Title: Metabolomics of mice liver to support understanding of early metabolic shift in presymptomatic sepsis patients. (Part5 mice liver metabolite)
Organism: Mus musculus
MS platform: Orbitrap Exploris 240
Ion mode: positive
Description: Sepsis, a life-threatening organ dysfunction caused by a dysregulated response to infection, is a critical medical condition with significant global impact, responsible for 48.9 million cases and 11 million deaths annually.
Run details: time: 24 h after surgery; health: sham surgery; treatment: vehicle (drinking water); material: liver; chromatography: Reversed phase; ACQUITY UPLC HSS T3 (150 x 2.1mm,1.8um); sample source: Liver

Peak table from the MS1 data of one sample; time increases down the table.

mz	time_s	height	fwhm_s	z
782.619	431	1.0e6	3	3
806.435	431	1.0e6	3	-
685.253	431	1.0e6	3	1
958.950	431	9.8e5	3	-
756.418	431	9.3e5	3	3
732.951	431	8.7e5	3	3
806.184	431	8.3e5	3	2
973.757	431	8.3e5	3	-
645.149	431	7.8e5	3	-
686.112	431	7.3e5	3	-
695.973	431	7.2e5	3	-
659.857	431	6.5e5	3	-
824.567	431	6.1e5	3	-
733.395	431	6.0e5	3	-
973.959	431	6.0e5	3	-
599.380	431	5.7e5	3	-
783.121	431	5.6e5	3	-
695.501	431	5.5e5	3	3
74.096	431	5.5e5	106	-
742.092	431	5.3e5	3	3
939.143	431	5.2e5	3	-
560.487	431	5.1e5	3	3
378.239	431	5.0e5	3	-
811.132	431	4.9e5	3	-
660.058	431	4.8e5	3	-
973.359	431	4.8e5	3	3
921.499	431	4.5e5	3	-
808.776	431	4.5e5	4	-
803.293	431	4.3e5	3	3
671.103	431	4.3e5	3	-
716.384	431	4.1e5	4	-
803.123	431	3.9e5	3	2
733.507	431	3.6e5	3	-
672.584	432	1.7e6	3	-
672.384	432	1.6e6	3	-
696.390	432	1.3e6	3	2
839.980	432	1.2e6	5	2
733.062	432	9.8e5	4	-
672.784	432	9.8e5	3	-
672.182	432	8.1e5	3	-
